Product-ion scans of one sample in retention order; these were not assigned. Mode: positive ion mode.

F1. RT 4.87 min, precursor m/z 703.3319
{343.1634, 127},
{381.1421, 165},
{382.1523, 53},
{411.1516, 79},
{437.1716, 53},
{453.1642, 441},
{454.1714, 440},
{455.1792, 515},
{456.1860, 147},
{578.2473, 999},
{579.2530, 400},
{580.2618, 223},
{591.3113, 74},
{703.3309, 314}

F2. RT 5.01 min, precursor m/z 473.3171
{264.0872, 54},
{333.0856, 57},
{392.0455, 147},
{406.0081, 146},
{412.0499, 999},
{413.0553, 159},
{414.0507, 82},
{424.0178, 111},
{450.0002, 183},
{456.0168, 73},
{468.0059, 156},
{469.0071, 52},
{471.2656, 39},
{473.3181, 222}

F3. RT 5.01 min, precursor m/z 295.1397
{120.0819, 104},
{130.0642, 96},
{136.0729, 103},
{164.0686, 112},
{188.0119, 86},
{221.1042, 122},
{222.1106, 115},
{235.1204, 310},
{236.1271, 182},
{249.1339, 78},
{277.1309, 131},
{280.1188, 151},
{281.1219, 97},
{295.1391, 999}

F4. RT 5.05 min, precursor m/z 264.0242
{118.9324, 666},
{134.9270, 333},
{168.0027, 679},
{177.0036, 407},
{186.0140, 290},
{190.0593, 450},
{191.0283, 285},
{195.0170, 981},
{216.0637, 404},
{217.0709, 999},
{235.0604, 366},
{236.0696, 308},
{244.0163, 648},
{262.0718, 343}

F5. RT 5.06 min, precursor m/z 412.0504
{249.0776, 34},
{267.0685, 42},
{287.0737, 68},
{311.0570, 48},
{312.0652, 97},
{313.0724, 157},
{331.0635, 123},
{332.0700, 109},
{333.0781, 331},
{334.0818, 63},
{392.0444, 675},
{393.0466, 140},
{394.0441, 48},
{412.0502, 999}

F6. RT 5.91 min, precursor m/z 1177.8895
{339.2690, 68},
{357.2796, 999},
{358.2827, 297},
{359.2856, 36},
{375.2897, 199},
{376.2932, 52},
{393.3000, 22},
{767.5833, 30},
{785.5942, 154},
{786.5975, 82},
{787.6013, 22}

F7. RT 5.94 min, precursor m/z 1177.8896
{155.0709, 47},
{204.0881, 40},
{339.2691, 76},
{357.2796, 999},
{358.2829, 271},
{359.2864, 54},
{375.2885, 125},
{376.2967, 67},
{382.0818, 68},
{415.2820, 381},
{416.2842, 140},
{433.2927, 28},
{785.5963, 63},
{823.5398, 36}

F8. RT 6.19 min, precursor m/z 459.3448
{104.0073, 101},
{120.0020, 61},
{165.0879, 51},
{187.0456, 119},
{201.0262, 82},
{203.0401, 87},
{219.0363, 210},
{231.0310, 63},
{397.2709, 44},
{431.2515, 393},
{432.2528, 97},
{457.3306, 66},
{459.3450, 999}

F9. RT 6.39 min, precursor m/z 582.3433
{89.0583, 53},
{124.0801, 34},
{133.0857, 56},
{162.0547, 999},
{163.0583, 65},
{190.0493, 381},
{191.0527, 43},
{193.1256, 35},
{208.0595, 592},
{209.0632, 58},
{215.1791, 33},
{247.1716, 33},
{357.2792, 207},
{358.2840, 77}

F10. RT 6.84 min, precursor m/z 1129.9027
{149.1325, 32},
{163.1477, 26},
{169.1222, 30},
{177.1637, 27},
{195.1379, 32},
{223.1691, 26},
{249.1845, 28},
{263.2007, 29},
{323.2733, 48},
{341.2841, 139},
{342.2875, 34},
{359.2947, 999},
{360.2978, 254},
{361.3006, 32}

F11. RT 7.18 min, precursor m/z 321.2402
{321.2393, 999}

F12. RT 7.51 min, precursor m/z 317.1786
{97.9682, 61},
{128.9865, 47},
{146.9971, 71},
{185.0474, 47},
{209.0838, 56},
{227.0938, 52},
{279.1251, 54},
{317.1778, 999}

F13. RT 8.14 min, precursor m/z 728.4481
{87.0421, 155},
{89.0588, 442},
{117.0905, 367},
{124.0788, 248},
{133.0844, 999},
{144.0768, 304},
{146.0912, 158},
{166.0883, 242},
{175.1314, 220},
{177.1114, 422},
{188.1032, 310},
{210.1172, 196},
{419.2275, 154},
{613.3370, 155}

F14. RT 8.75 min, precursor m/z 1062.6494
{155.0977, 42},
{1062.6593, 999}

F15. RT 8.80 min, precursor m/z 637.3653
{89.0564, 31},
{104.9908, 45},
{133.0849, 29},
{177.1174, 56},
{221.0083, 31},
{329.2454, 200},
{330.2446, 41},
{371.0700, 27},
{597.4138, 175},
{598.4113, 56},
{634.1522, 510},
{635.1493, 730},
{635.4222, 28},
{637.3675, 999}

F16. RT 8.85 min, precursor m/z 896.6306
{264.2691, 102},
{265.2520, 44},
{272.2589, 55},
{282.2791, 369},
{283.2814, 76},
{300.2893, 132},
{536.5046, 148},
{537.5050, 64},
{554.5151, 999},
{555.5186, 404},
{556.5212, 84},
{572.5244, 939},
{573.5280, 332},
{574.5289, 71}

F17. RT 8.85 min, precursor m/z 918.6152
{754.5454, 12},
{755.5480, 11},
{918.6137, 999}

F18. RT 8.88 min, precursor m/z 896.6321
{204.0858, 152},
{264.2699, 197},
{272.2592, 61},
{282.2802, 339},
{300.2908, 220},
{301.2952, 62},
{536.5035, 155},
{554.5145, 999},
{555.5160, 354},
{556.5231, 111},
{572.5243, 945},
{573.5323, 248},
{574.5470, 73},
{754.5460, 210}

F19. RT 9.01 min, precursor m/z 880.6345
{164.9209, 107},
{264.2683, 164},
{282.2798, 281},
{300.2900, 156},
{318.2997, 112},
{536.5043, 999},
{537.5072, 398},
{538.5191, 737},
{539.5273, 344},
{554.5142, 573},
{555.5184, 256},
{556.5292, 932},
{557.5310, 415},
{599.4274, 101}

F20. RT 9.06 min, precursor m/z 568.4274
{119.0848, 176},
{133.0998, 239},
{142.9378, 141},
{145.1001, 202},
{157.1008, 122},
{159.1156, 225},
{164.9197, 999},
{171.1151, 134},
{173.1331, 142},
{183.1174, 132},
{185.1309, 129},
{197.1313, 131},
{223.1492, 114},
{476.3633, 118}

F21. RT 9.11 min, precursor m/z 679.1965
{133.0856, 108},
{142.9383, 999},
{144.0764, 66},
{144.9336, 78},
{164.9176, 56},
{166.0915, 42},
{264.8456, 124},
{306.2779, 43},
{369.3535, 61},
{511.2801, 79},
{536.5073, 65},
{538.5175, 372},
{539.5255, 109},
{540.5215, 68}

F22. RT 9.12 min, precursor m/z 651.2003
{117.9592, 188},
{119.9587, 89},
{142.9381, 509},
{158.9863, 185},
{162.9059, 195},
{164.9201, 616},
{197.9161, 169},
{215.9272, 143},
{238.9439, 88},
{256.9522, 113},
{264.8454, 999},
{265.8489, 100},
{369.3536, 251},
{370.3541, 125}

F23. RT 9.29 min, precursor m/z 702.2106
{223.0618, 444},
{225.0422, 237},
{267.0002, 234},
{281.0547, 279},
{285.0099, 313},
{297.0822, 250},
{299.0614, 289},
{355.0710, 999},
{356.0711, 366},
{357.0649, 348},
{359.0277, 325},
{371.1001, 226},
{429.0869, 282},
{658.4778, 323}

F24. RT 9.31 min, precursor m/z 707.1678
{133.0846, 33},
{142.9374, 34},
{164.9195, 50},
{223.0626, 44},
{299.0654, 31},
{355.0681, 37},
{357.0646, 51},
{359.0291, 38},
{360.0278, 31},
{707.1695, 999}

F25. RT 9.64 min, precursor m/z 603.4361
{77.9696, 35},
{103.9839, 30},
{145.0247, 33},
{173.0542, 30},
{253.1210, 40},
{267.1334, 373},
{268.1343, 69},
{321.2370, 31},
{324.2044, 999},
{325.2074, 232},
{356.1963, 48},
{601.4203, 59},
{601.4802, 86},
{603.4375, 906}

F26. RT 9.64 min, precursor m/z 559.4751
{95.0842, 85},
{121.1011, 104},
{123.1199, 76},
{175.1476, 91},
{233.2263, 90},
{291.2358, 85},
{307.2631, 81},
{319.2597, 88},
{375.3268, 170},
{403.3535, 75},
{489.4004, 78},
{541.4603, 161},
{557.4560, 116},
{559.4720, 999}

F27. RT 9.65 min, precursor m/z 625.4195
{393.9699, 37},
{413.9800, 22},
{455.9920, 26},
{475.9959, 31},
{477.9878, 45},
{540.0049, 142},
{541.0125, 26},
{558.0188, 34},
{622.0292, 999},
{623.0317, 218},
{625.4155, 44}

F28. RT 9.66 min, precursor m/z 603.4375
{116.9907, 46},
{145.0249, 26},
{164.9207, 82},
{173.0570, 41},
{174.0631, 44},
{253.1141, 26},
{267.1336, 445},
{268.1384, 40},
{324.2033, 999},
{325.2052, 212},
{356.1958, 58},
{601.4244, 57},
{601.4911, 45},
{603.4348, 898}

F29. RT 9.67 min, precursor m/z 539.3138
{142.9382, 999},
{144.9358, 53},
{252.2670, 36},
{256.2619, 61},
{264.2632, 54},
{282.2807, 234},
{283.2800, 31},
{299.3068, 64},
{311.2919, 41},
{355.0657, 31},
{356.0719, 32},
{499.2680, 114},
{524.5044, 80},
{537.3440, 100}

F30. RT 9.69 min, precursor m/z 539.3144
{142.9376, 999},
{144.9339, 59},
{252.2703, 53},
{256.2608, 30},
{264.2672, 30},
{270.2773, 146},
{282.2788, 184},
{283.2816, 35},
{499.2729, 58},
{506.4931, 52},
{524.5071, 161},
{525.5142, 28},
{537.3414, 106},
{537.4359, 37}

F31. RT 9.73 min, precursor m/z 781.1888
{223.0645, 42},
{224.0674, 30},
{225.0570, 24},
{281.0492, 32},
{299.0631, 30},
{343.0131, 26},
{355.0734, 82},
{356.0727, 66},
{357.0677, 75},
{372.1031, 24},
{430.0861, 22},
{431.0897, 25},
{625.4187, 42},
{781.1870, 999}

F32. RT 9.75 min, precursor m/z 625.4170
{142.9383, 24},
{331.9539, 21},
{393.9722, 30},
{455.9895, 28},
{475.9927, 26},
{477.9910, 53},
{540.0060, 124},
{541.0099, 21},
{558.0179, 47},
{622.0295, 999},
{623.0328, 225},
{625.4133, 21}

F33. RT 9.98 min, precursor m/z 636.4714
{164.9227, 22},
{264.2677, 76},
{391.2567, 43},
{392.2614, 26},
{578.5142, 999},
{579.5175, 433},
{580.5144, 70},
{633.4840, 255},
{634.4866, 130}

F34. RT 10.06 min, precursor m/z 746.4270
{264.2665, 240},
{265.2724, 61},
{282.2818, 32},
{325.2106, 25},
{419.2543, 33},
{546.5153, 38},
{547.5324, 26},
{564.5352, 73},
{578.5133, 999},
{579.5165, 466},
{580.5266, 75},
{581.5206, 23},
{699.4912, 27}

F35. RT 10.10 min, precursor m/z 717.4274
{151.1126, 49},
{193.1621, 66},
{243.1322, 56},
{441.2218, 60},
{497.2808, 999},
{498.2813, 346},
{499.2821, 74},
{576.4922, 52},
{577.5080, 45},
{578.5129, 663},
{579.5144, 269},
{580.5227, 165},
{625.4241, 48},
{717.4291, 214}

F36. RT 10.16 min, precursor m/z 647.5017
{405.2706, 80},
{578.5132, 632},
{579.5181, 198},
{580.5176, 63},
{584.5120, 147},
{585.5133, 68},
{590.5169, 104},
{604.4393, 44},
{645.3668, 45},
{645.4636, 55},
{645.5038, 86},
{645.5634, 47},
{647.4982, 999}

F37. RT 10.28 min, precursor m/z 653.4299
{80.9486, 34},
{267.1338, 40},
{324.2043, 128},
{325.2072, 58},
{592.5302, 999},
{593.5347, 357},
{594.5351, 80},
{595.4711, 21},
{615.4403, 22},
{617.4545, 437},
{618.4546, 136},
{619.4471, 23}

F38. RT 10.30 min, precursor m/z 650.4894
{80.9479, 100},
{267.1331, 146},
{324.2032, 663},
{325.2102, 93},
{592.5277, 765},
{593.5291, 267},
{594.5439, 86},
{595.4666, 80},
{617.4532, 999},
{618.4595, 208},
{647.3743, 94},
{647.4354, 96},
{647.4988, 77},
{648.3635, 62}

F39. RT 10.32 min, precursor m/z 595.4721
{221.0860, 18},
{262.7318, 21},
{263.2383, 18},
{285.0101, 18},
{302.2226, 160},
{303.2260, 67},
{316.2372, 399},
{317.2406, 89},
{348.2255, 21},
{592.5295, 873},
{593.4651, 45},
{593.5339, 468},
{595.4699, 999}

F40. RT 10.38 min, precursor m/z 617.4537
{253.1186, 59},
{267.1345, 428},
{268.1362, 60},
{324.2046, 979},
{325.2064, 237},
{356.1962, 51},
{393.9717, 87},
{455.9891, 102},
{476.0013, 51},
{477.9955, 145},
{540.0076, 381},
{558.0142, 119},
{615.4904, 145},
{617.4537, 999}

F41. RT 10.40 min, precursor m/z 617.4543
{174.0611, 55},
{267.1326, 335},
{268.1391, 56},
{324.2040, 999},
{325.2088, 206},
{331.9566, 56},
{393.9683, 78},
{475.9966, 74},
{477.9929, 194},
{540.0082, 328},
{558.0195, 142},
{615.4404, 127},
{615.4969, 77},
{617.4552, 850}

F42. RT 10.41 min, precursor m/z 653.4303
{80.9471, 72},
{131.0081, 33},
{267.1333, 67},
{324.2032, 510},
{325.2091, 136},
{326.2081, 33},
{592.5316, 194},
{593.5314, 101},
{595.4716, 47},
{615.4387, 102},
{616.4431, 62},
{617.4520, 999},
{618.4548, 248},
{619.4601, 31}

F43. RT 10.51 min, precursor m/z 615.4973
{226.9525, 15},
{319.2229, 215},
{320.2271, 56},
{321.2410, 448},
{322.2429, 101},
{323.2554, 85},
{337.1616, 18},
{548.5186, 19},
{613.3311, 27},
{613.4788, 19},
{613.5688, 23},
{615.4959, 999}

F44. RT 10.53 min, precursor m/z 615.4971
{317.2389, 20},
{319.2257, 357},
{320.2306, 59},
{321.2409, 380},
{322.2448, 101},
{323.2559, 60},
{332.2997, 16},
{540.0178, 16},
{560.4950, 21},
{613.3453, 99},
{613.4681, 22},
{613.5605, 19},
{615.4962, 999}

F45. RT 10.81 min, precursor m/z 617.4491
{289.9412, 69},
{299.1979, 92},
{327.2259, 120},
{333.2410, 83},
{415.9698, 65},
{455.9970, 67},
{475.9919, 88},
{477.9920, 188},
{540.0089, 479},
{558.0234, 139},
{559.4678, 68},
{581.4559, 152},
{615.5045, 125},
{617.4528, 999}

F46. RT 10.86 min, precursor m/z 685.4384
{685.4386, 999}

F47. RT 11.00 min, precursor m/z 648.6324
{216.9259, 39},
{252.2674, 115},
{264.2715, 999},
{265.2727, 149},
{282.2807, 166},
{481.2617, 33},
{588.5436, 43},
{617.4520, 43},
{630.6179, 85},
{645.5476, 49},
{645.5966, 43},
{646.3549, 48},
{646.5529, 69}

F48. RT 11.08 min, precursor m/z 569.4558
{90.9759, 48},
{158.9648, 52},
{265.1940, 52},
{284.2952, 48},
{538.8134, 50},
{567.3011, 672},
{569.4519, 999}

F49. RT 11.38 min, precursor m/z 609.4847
{327.2291, 999},
{328.2336, 226},
{329.2352, 28},
{609.4870, 431}

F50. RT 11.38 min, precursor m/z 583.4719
{80.9476, 20},
{282.2872, 29},
{299.1997, 24},
{301.2125, 659},
{302.2136, 86},
{327.2287, 999},
{328.2318, 235},
{329.2392, 31},
{580.3046, 34},
{581.2744, 62},
{581.3163, 123},
{581.3669, 191},
{581.8187, 66},
{583.4694, 648}

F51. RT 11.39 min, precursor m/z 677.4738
{262.2529, 37},
{327.2298, 999},
{328.2315, 136},
{329.2291, 26},
{341.1746, 26},
{609.4853, 942},
{610.4901, 310},
{611.3192, 25},
{611.4924, 102},
{619.4713, 56},
{674.5469, 39},
{675.5658, 65}

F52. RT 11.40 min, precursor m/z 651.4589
{301.2155, 627},
{302.2168, 140},
{327.2282, 711},
{328.2333, 139},
{569.3251, 54},
{583.4700, 999},
{584.4732, 311},
{585.4686, 124},
{610.4907, 53},
{648.3592, 87},
{648.5593, 76},
{649.3550, 47},
{649.4803, 53},
{649.5394, 109}

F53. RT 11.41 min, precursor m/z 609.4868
{327.2284, 999},
{328.2317, 217},
{609.4844, 326}

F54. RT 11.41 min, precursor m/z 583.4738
{282.2823, 56},
{299.1952, 70},
{301.2126, 700},
{302.2216, 63},
{327.2303, 999},
{328.2358, 209},
{329.2409, 71},
{519.2673, 51},
{580.3132, 77},
{581.2744, 153},
{581.3199, 329},
{581.3683, 388},
{583.4688, 577}

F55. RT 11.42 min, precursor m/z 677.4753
{158.9607, 51},
{226.9535, 56},
{327.2290, 999},
{328.2333, 153},
{609.4855, 780},
{610.4927, 461},
{611.3295, 94},
{611.4990, 78},
{619.4614, 78},
{621.4929, 120},
{675.5487, 67}

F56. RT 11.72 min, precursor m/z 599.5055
{90.9751, 25},
{158.9668, 51},
{226.9528, 69},
{246.2145, 29},
{303.2318, 72},
{304.2357, 49},
{311.2966, 29},
{319.2605, 57},
{320.2724, 31},
{596.3163, 25},
{596.5397, 26},
{597.3157, 202},
{597.4907, 44},
{599.5074, 999}

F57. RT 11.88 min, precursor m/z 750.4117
{693.3587, 23},
{709.3862, 999},
{710.3888, 484},
{711.3868, 529},
{712.3883, 195},
{713.3945, 26}

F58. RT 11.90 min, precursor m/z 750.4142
{709.3860, 999},
{710.3893, 459},
{711.3867, 526},
{712.3895, 206},
{713.3928, 37}

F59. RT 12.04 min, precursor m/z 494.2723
{90.9763, 191},
{158.9661, 119},
{184.8891, 153},
{242.8528, 49},
{437.2455, 95},
{494.2722, 999}

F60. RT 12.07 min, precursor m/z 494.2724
{90.9762, 65},
{184.8877, 77},
{190.9039, 40},
{226.9523, 37},
{242.8525, 73},
{252.8762, 43},
{318.7906, 41},
{468.9185, 43},
{479.2474, 36},
{494.2713, 999}

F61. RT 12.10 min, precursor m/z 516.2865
{90.9778, 42},
{107.9660, 39},
{128.9528, 41},
{158.9644, 60},
{184.8906, 165},
{242.8475, 37},
{252.8746, 64},
{497.9419, 64},
{512.9359, 105},
{513.2825, 739},
{513.6183, 547},
{513.9531, 225},
{514.2867, 157},
{516.2860, 999}

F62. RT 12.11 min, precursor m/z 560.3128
{158.9643, 61},
{218.9203, 47},
{226.9522, 67},
{513.2828, 62},
{513.6142, 88},
{541.9636, 97},
{542.2974, 76},
{542.6335, 64},
{556.6432, 63},
{556.9748, 207},
{557.3079, 393},
{557.6462, 395},
{557.9783, 228},
{560.3135, 999}

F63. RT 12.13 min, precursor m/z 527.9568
{90.9765, 79},
{158.9628, 69},
{184.8892, 152},
{200.9535, 60},
{226.9514, 78},
{252.8770, 98},
{494.2672, 72},
{495.2584, 55},
{511.7789, 94},
{512.0291, 86},
{512.2815, 69},
{525.2856, 180},
{526.2936, 76},
{527.9560, 999}

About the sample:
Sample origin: Homo sapiens
Acquired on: maXis
Preparation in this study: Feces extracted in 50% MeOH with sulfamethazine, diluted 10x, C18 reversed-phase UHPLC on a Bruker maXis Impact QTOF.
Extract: 50% methanol
Material: feces
Treatment: no buffer
Clinical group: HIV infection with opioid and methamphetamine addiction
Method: C18 RP-UHPLC, Bruker maXis Impact
Data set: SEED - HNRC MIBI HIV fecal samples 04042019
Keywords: CMI, SEED, HIV, fecal, Human
